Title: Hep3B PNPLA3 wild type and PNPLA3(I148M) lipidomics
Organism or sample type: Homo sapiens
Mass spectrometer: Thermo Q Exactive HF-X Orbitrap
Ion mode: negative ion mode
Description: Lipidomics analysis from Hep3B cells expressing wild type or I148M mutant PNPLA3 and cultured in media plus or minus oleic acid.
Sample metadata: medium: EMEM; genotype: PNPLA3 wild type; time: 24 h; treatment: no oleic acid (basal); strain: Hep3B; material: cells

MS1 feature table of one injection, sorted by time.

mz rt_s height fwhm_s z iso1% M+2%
716.6166 1286 4.1e4 13 - - -
793.6295 1287 9.1e4 13 1 72 -
719.5864 1287 6.5e4 21 1 53 -
792.8604 1287 4.3e4 21 - - -
839.6186 1287 4.1e4 9 - - -
735.5818 1288 2.2e5 25 - - -
513.4516 1288 8.1e4 23 - - -
248.8842 1289 7.3e4 8 - - -
738.5832 1289 4.2e4 16 - - -
606.9472 1290 7.2e4 26 - - -
715.6130 1290 6.6e4 24 - - -
763.6051 1290 6.3e4 14 - - -
724.8728 1290 6.2e4 16 - - -
742.9224 1290 4.1e4 12 - - -
674.9342 1291 6.0e4 24 - - -
469.9130 1291 5.8e4 24 - - -
566.9017 1291 4.3e4 22 - - -
960.8967 1292 1.2e5 5 1 78 -
663.6660 1292 9.5e4 55 - - -
582.8805 1292 6.7e4 17 - - -
773.6414 1292 4.2e4 17 - - -
248.9360 1294 6.6e4 11 - - -
269.2122 1294 4.5e4 89 - - -
324.9683 1294 4.4e4 17 - - -
472.0821 1294 4.0e4 12 - - -
248.9405 1295 8.0e4 29 - - -
248.9926 1295 6.3e4 14 - - -
280.8983 1295 5.1e4 26 - - -
536.8841 1295 2.0e5 26 - - -
522.9145 1295 7.3e4 22 - - -
457.3884 1295 7.0e4 23 - - -
401.9253 1295 6.8e4 14 - - -
402.9846 1296 2.1e5 37 - - -
442.8940 1296 1.1e5 28 - - -
273.9805 1296 5.7e4 25 - - -
555.4987 1297 3.0e5 24 1 45 -
392.9561 1297 6.3e4 16 - - -
556.8806 1297 4.4e4 15 - - -
364.8791 1297 4.0e4 18 - - -
504.9364 1298 3.6e5 22 - - -
499.4355 1298 2.5e5 29 1 41 -
583.5306 1298 2.3e5 28 1 41 -
639.5936 1298 1.3e5 23 - - -
248.9797 1298 9.9e4 13 - - -
407.1687 1298 6.5e4 28 - - -
352.9879 1298 5.4e4 7 - - -
472.9170 1298 4.9e4 28 - - -
751.7171 1298 4.1e4 16 - - -
274.9766 1299 2.2e5 23 - - -
249.0299 1299 1.7e5 12 - - -
528.4698 1299 1.5e5 29 1 25 -
247.8199 1299 9.9e4 12 - - -
667.6245 1299 9.3e4 21 - - -
410.9513 1299 7.8e4 11 - - -
453.9260 1299 4.9e4 34 - - -
486.4228 1299 4.0e4 11 - - -
367.9605 1300 6.1e4 10 - - -
471.4040 1300 4.6e4 25 - - -
443.0617 1300 4.2e4 8 - - -
521.9131 1301 3.1e5 21 - - -
436.9492 1301 1.3e5 18 - - -
296.8927 1301 8.4e4 28 - - -
333.9379 1302 7.8e4 18 - - -
368.8894 1302 5.0e4 15 - - -
460.9434 1302 4.9e4 15 - - -
514.4542 1302 4.5e4 10 - - -
290.9486 1302 4.4e4 13 - - -
512.8785 1302 4.0e4 25 - - -
248.8922 1302 8.4e4 8 - - -
396.9675 1302 4.8e4 17 - - -
387.1022 1302 4.3e4 17 - - -
907.7972 1304 1.7e5 4 1 63 -
336.9417 1305 4.1e4 21 - - -
362.9411 1306 7.6e4 27 - - -
404.9291 1306 6.1e4 10 - - -
317.9511 1307 7.1e4 27 - - -
973.8442 1307 5.1e4 5 1 85 -
484.9999 1309 1.5e5 20 1 23 -
677.6818 1309 1.4e5 30 1 52 12
691.6973 1309 1.2e5 19 - - -
719.7285 1309 8.5e4 14 - - -
524.5129 1309 7.9e4 18 - - -
747.7598 1309 6.8e4 13 - - -
242.9944 1309 5.7e4 8 - - -
531.4084 1309 5.3e4 25 1 48 -
775.7913 1309 4.9e4 30 - - -
580.5755 1309 4.7e4 22 - - -
817.8384 1309 4.1e4 13 - - -
470.9719 1310 1.4e5 22 1 11 -
248.8858 1310 9.0e4 6 - - -
204.9700 1310 8.8e4 4 - - -
656.8852 1311 1.2e5 4 - - -
454.4349 1311 9.0e4 42 1 20 -
333.9380 1311 7.1e4 20 - - -
674.9345 1311 5.5e4 5 - - -
376.9035 1311 5.0e4 5 - - -
248.9723 1311 3.4e5 5 - - -
241.9960 1311 1.3e5 11 2 26 -
510.4972 1311 1.0e5 17 1 18 -
733.7445 1311 1.0e5 14 1 45 -
761.7752 1311 6.5e4 15 - - -
594.5915 1311 6.3e4 13 - - -
622.6227 1311 5.6e4 15 - - -
732.6248 1311 4.8e4 12 - - -
748.7634 1311 4.1e4 15 - - -
551.5409 1312 1.5e5 17 - - -
705.7133 1312 1.3e5 14 1 52 13
579.5724 1312 1.1e5 14 - - -
559.4398 1312 7.6e4 17 - - -
673.4810 1312 5.5e4 10 - - -
608.6069 1312 4.6e4 13 - - -
720.7325 1312 4.6e4 41 - - -
615.5027 1312 4.2e4 27 1 59 -
647.4655 1312 4.1e4 14 - - -
367.9066 1313 1.3e5 31 - - -
435.8939 1313 7.4e4 19 1 22 -
692.7009 1313 5.9e4 17 - - -
240.9285 1313 4.4e4 10 - - -
1013.8753 1314 1.1e5 5 - - -
498.1532 1314 7.0e4 18 - - -
486.9965 1314 6.3e4 29 - - -
762.7791 1314 4.0e4 35 - - -
308.9161 1316 7.8e4 17 - - -
392.9562 1316 5.4e4 15 - - -
265.9506 1316 4.7e4 17 - - -
374.9066 1317 1.4e5 21 - - -
214.4351 1317 7.8e4 43 - - -
460.9433 1317 4.2e4 14 - - -
418.9588 1317 4.0e4 20 - - -
536.8839 1318 2.1e5 17 - - -
286.0268 1318 1.4e5 40 - - -
204.9700 1318 1.0e5 14 - - -
522.9146 1318 7.3e4 16 - - -
367.9605 1318 4.8e4 12 - - -
364.8794 1318 4.3e4 17 - - -
504.9364 1319 3.8e5 16 - - -
442.8939 1319 1.4e5 21 - - -
273.9805 1319 8.1e4 28 - - -
348.9541 1319 6.2e4 44 - - -
582.8804 1319 6.0e4 14 - - -
248.9450 1320 1.9e5 16 - - -
249.0361 1320 1.0e5 16 - - -
296.8926 1320 7.2e4 13 - - -
640.9114 1320 6.3e4 13 - - -
430.0691 1321 8.5e4 41 - - -
248.9798 1321 6.3e4 16 - - -
401.9253 1321 5.8e4 16 - - -
203.9285 1321 5.1e4 7 - - -
546.9264 1321 4.1e4 37 - - -
521.9133 1322 2.7e5 16 - - -
410.9515 1322 7.6e4 29 - - -
352.9878 1322 4.8e4 14 - - -
274.9767 1323 1.9e5 49 - - -
572.9245 1323 7.1e4 83 - - -
248.8917 1324 9.9e4 11 - - -
481.3324 1329 1.1e5 79 - - -
473.2824 1329 5.7e4 29 - - -
794.6322 1330 8.3e4 14 1 32 -
742.6326 1331 4.5e4 27 1 61 -
797.6026 1332 3.6e5 11 1 49 -
859.5877 1332 1.7e5 14 1 58 24
843.5923 1332 8.4e4 9 1 65 -
649.5107 1332 5.0e4 10 - - -
657.4740 1332 4.1e4 24 1 44 -
777.6339 1333 5.7e4 8 1 53 -
839.6188 1333 4.5e4 20 - - -
295.9510 1334 4.5e4 18 - - -
280.8983 1336 5.2e4 20 - - -
587.4713 1336 5.3e4 11 - - -
248.9406 1336 5.0e4 30 - - -
248.8913 1337 9.7e4 13 - - -
407.1687 1337 5.2e4 38 - - -
469.9130 1337 5.0e4 27 - - -
329.2333 1337 4.6e4 96 - - -
249.0296 1338 1.0e5 8 - - -
672.8595 1338 6.0e4 44 - - -
646.8564 1338 6.0e4 48 - - -
844.5950 1339 4.2e4 4 - - -
1008.9021 1342 4.0e4 4 - - -
248.9845 1343 5.0e4 15 - - -
510.8812 1344 1.1e5 20 - - -
606.9471 1344 9.3e4 23 - - -
247.8196 1344 6.0e4 5 - - -
250.1086 1344 6.0e4 10 - - -
306.9190 1345 1.7e5 15 - - -
470.9721 1345 1.4e5 10 - - -
538.9595 1345 1.3e5 48 - - -
446.9058 1345 9.2e4 19 - - -
604.8718 1345 7.3e4 21 - - -
418.9588 1345 4.1e4 5 - - -
580.8666 1345 4.0e4 38 - - -
578.8688 1345 8.0e4 41 - - -
674.9345 1346 7.1e4 56 - - -
444.8909 1346 4.9e4 13 - - -
596.9184 1346 4.5e4 21 - - -
295.9513 1347 4.6e4 12 - - -
248.9724 1350 3.5e5 20 - - -
214.4375 1360 4.2e4 8 - - -
248.8909 1365 6.5e4 10 - - -
249.0356 1365 6.1e4 18 - - -
249.0328 1367 9.4e4 10 - - -
214.4341 1367 6.4e4 24 - - -
581.5275 1368 1.5e5 180 - - -
248.8890 1377 6.5e4 18 - - -
214.4345 1382 5.7e4 14 - - -
249.0303 1383 4.8e4 16 - - -
861.5928 1386 7.4e4 21 - - -
773.6418 1386 5.9e4 45 - - -
812.5852 1386 4.4e4 18 - - -
597.5464 1388 4.7e4 21 - - -
639.5941 1391 1.4e5 185 - - -
781.6078 1397 4.9e4 20 - - -
845.5971 1397 4.6e4 25 - - -
609.5583 1400 1.6e5 183 - - -
481.4626 1401 3.8e5 213 1 37 -
426.4035 1401 8.3e4 106 - - -
1012.8744 1401 8.3e4 122 1 37 -
297.0591 1401 4.7e4 25 - - -
315.2539 1401 4.6e4 34 - - -
553.5020 1401 4.1e4 134 - - -
467.4468 1402 3.1e5 200 1 37 -
495.4783 1402 2.7e5 198 1 37 -
523.5094 1402 2.0e5 117 - - -
710.6498 1402 1.6e5 156 - - -
757.6464 1402 8.6e4 146 - - -
249.0339 1402 8.6e4 11 - - -
566.5598 1402 6.6e4 15 - - -
242.9945 1402 6.3e4 8 - - -
511.4733 1402 6.1e4 23 1 45 -
582.5305 1402 6.0e4 128 - - -
622.6225 1402 5.9e4 10 - - -
580.5757 1402 5.3e4 20 - - -
789.8071 1402 5.3e4 11 - - -
471.3871 1402 4.7e4 57 - - -
528.9308 1402 4.7e4 11 - - -
569.4945 1402 4.2e4 31 - - -
248.9724 1403 3.9e5 38 - - -
453.4313 1403 3.3e5 147 - - -
439.4156 1403 2.9e5 153 1 36 -
509.4938 1403 2.7e5 160 - - -
713.6204 1403 1.9e5 149 - - -
702.5874 1403 1.8e5 149 - - -
397.3686 1403 1.6e5 179 1 40 -
411.3843 1403 1.4e5 120 1 29 -
727.6003 1403 1.3e5 149 1 52 -
483.4419 1403 1.1e5 30 1 32 -
241.9960 1403 1.0e5 10 - - -
248.8899 1403 8.7e4 21 - - -
498.1534 1403 6.4e4 8 - - -
299.2592 1403 5.0e4 22 - - -
295.9515 1403 4.8e4 6 - - -
647.4662 1403 4.5e4 6 - - -
803.8225 1403 4.1e4 18 - - -
425.4001 1404 2.3e5 199 - - -
214.4354 1404 8.2e4 30 - - -
538.5286 1404 7.4e4 40 - - -
610.5615 1404 6.7e4 151 - - -
539.5048 1404 5.9e4 36 - - -
714.8440 1404 5.3e4 10 - - -
485.4198 1404 1.2e5 186 - - -
248.9481 1404 8.6e4 10 - - -
740.8471 1404 4.0e4 34 - - -
717.6110 1405 4.7e4 33 - - -
612.5651 1406 9.2e4 111 - - -
248.9725 1407 3.5e5 95 - - -
213.9105 1409 6.0e4 94 - - -
486.4228 1409 4.4e4 57 - - -
841.6271 1412 4.4e4 95 - - -
541.4845 1419 9.5e4 156 - - -
1097.8591 1421 4.1e4 17 - - -
659.4539 1421 4.0e4 59 - - -
657.4746 1422 6.8e4 70 - - -
696.6581 1422 4.1e4 64 - - -
627.5390 1424 4.4e4 85 - - -
244.9005 1424 1.6e5 194 - - -
715.6128 1424 9.2e4 94 - - -
541.4642 1424 6.0e4 72 - - -
713.5373 1426 4.8e4 86 - - -
778.6374 1427 6.3e4 79 - - -
764.6076 1428 4.0e4 93 - - -
649.5117 1429 6.2e4 89 - - -
742.6322 1430 7.0e4 31 - - -
723.6267 1430 5.1e4 74 - - -
736.5853 1431 1.6e5 152 - - -
719.5867 1432 1.4e5 131 - - -
812.5853 1432 5.3e4 74 - - -
799.6096 1434 1.1e5 97 - - -
500.4387 1435 1.2e5 185 - - -
823.6238 1435 4.1e4 30 - - -
214.4348 1435 6.3e4 6 - - -
726.6450 1438 2.9e5 193 - - -
748.6188 1439 8.4e4 147 - - -
1017.8367 1439 5.2e4 63 - - -
462.3226 1440 6.9e4 147 - - -
668.6266 1440 5.4e4 112 - - -
703.5903 1440 5.3e4 116 - - -
758.6498 1440 4.8e4 116 - - -
369.3374 1441 5.4e4 20 - - -
621.4752 1441 4.4e4 18 - - -
543.4446 1441 4.1e4 84 - - -
499.4355 1442 3.2e5 156 - - -
584.5338 1442 1.2e5 185 1 27 -
685.5884 1442 6.8e4 91 - - -
383.3531 1442 6.2e4 36 - - -
465.4310 1442 4.0e4 60 - - -
513.4518 1443 1.2e5 185 - - -
214.4374 1443 7.8e4 17 - - -
248.9482 1443 4.5e4 11 - - -
727.6483 1444 8.2e4 179 - - -
248.8861 1444 5.7e4 16 - - -
277.1446 1444 5.6e4 12 - - -
742.9222 1444 5.1e4 19 - - -
1007.8973 1444 4.7e4 87 - - -
747.6166 1445 3.4e5 193 - - -
1027.8662 1445 3.2e5 194 - - -
743.5953 1445 1.8e5 183 - - -
1011.8708 1445 1.1e5 151 - - -
714.6237 1445 1.0e5 121 - - -
1018.8397 1447 4.7e4 58 - - -
695.6553 1448 7.8e4 128 - - -
637.5896 1448 6.0e4 16 - - -
716.6166 1449 5.9e4 48 - - -
235.9307 1450 4.1e4 15 - - -
677.5437 1451 5.9e4 57 - - -
249.0347 1451 4.0e4 15 - - -
825.6320 1453 4.6e4 60 - - -
1096.8565 1455 8.8e4 58 - - -
761.6045 1457 5.8e4 85 - - -
685.5057 1458 6.0e4 56 - - -
711.6540 1458 4.5e4 46 - - -
629.4430 1459 5.7e4 11 - - -
529.4714 1459 5.2e4 8 - - -
525.4706 1459 5.1e4 218 - - -
701.5841 1461 3.1e5 184 - - -
556.5020 1461 1.6e5 155 - - -
457.3882 1461 7.6e4 50 1 34 -
681.6152 1461 5.5e4 16 1 46 41
709.6464 1462 2.8e5 156 - - -
611.5625 1462 1.9e5 185 - - -
744.5988 1462 9.8e4 150 - - -
640.5950 1462 7.1e4 41 - - -
242.9945 1462 4.5e4 14 - - -
497.4396 1462 4.4e4 7 - - -
1008.9012 1462 4.2e4 99 - - -
583.5309 1463 2.7e5 184 - - -
1028.8694 1463 2.4e5 194 - - -
667.6253 1463 9.6e4 155 - - -
471.4041 1463 6.9e4 157 - - -
227.9815 1463 5.5e4 74 - - -
248.9481 1463 4.4e4 6 - - -
608.6070 1463 4.1e4 26 - - -
552.5443 1464 7.1e4 20 - - -
723.6858 1464 5.8e4 27 1 49 -
569.5149 1465 8.3e4 129 1 46 -
455.4106 1465 8.3e4 160 - - -
248.8898 1465 5.1e4 21 - - -
622.6227 1467 4.1e4 77 - - -
721.5860 1468 5.5e4 97 - - -
762.6009 1469 2.3e5 96 - - -
1097.8602 1470 4.3e4 35 - - -
542.4864 1471 4.8e4 102 - - -
769.5702 1473 1.3e5 97 - - -
1029.8726 1473 8.7e4 192 - - -
1095.8532 1474 1.2e5 96 - - -
737.5803 1475 1.3e5 152 - - -
781.6078 1475 5.5e4 96 - - -
571.4761 1475 4.6e4 106 - - -
743.6325 1476 4.6e4 71 - - -
514.4543 1478 4.7e4 95 - - -
751.7165 1479 4.9e4 8 - - -
860.5905 1480 2.7e5 96 - - -
794.6325 1481 1.5e5 95 - - -
770.5741 1481 7.6e4 81 - - -
811.5819 1482 9.8e4 97 - - -
839.6185 1482 9.1e4 57 - - -
1141.8431 1483 5.4e4 10 - - -
861.5921 1484 9.9e4 98 - - -
840.6214 1484 6.6e4 99 - - -
795.5878 1484 5.6e4 85 - - -
738.5828 1485 5.9e4 55 - - -
763.6043 1490 1.3e5 95 - - -
513.4333 1491 4.4e4 36 - - -
798.6061 1492 3.9e5 97 - - -
793.6291 1492 3.0e5 97 - - -
815.6043 1492 1.6e5 97 - - -
214.4406 1493 7.0e4 30 - - -
1079.8584 1494 4.2e4 19 - - -
735.5818 1495 3.0e5 156 - - -
859.5876 1496 3.8e5 96 - - -
845.5971 1496 5.6e4 39 - - -
265.1478 1496 4.8e4 11 - - -
795.6347 1496 4.7e4 66 - - -
777.6340 1497 1.1e5 98 - - -
720.5898 1497 7.2e4 98 - - -
823.6232 1498 4.7e4 35 - - -
557.5029 1499 4.2e4 54 - - -
214.4360 1500 5.1e4 7 - - -
229.9370 1500 4.4e4 23 - - -
843.5928 1500 2.3e5 96 1 69 -
236.9299 1501 3.2e5 5 - - -
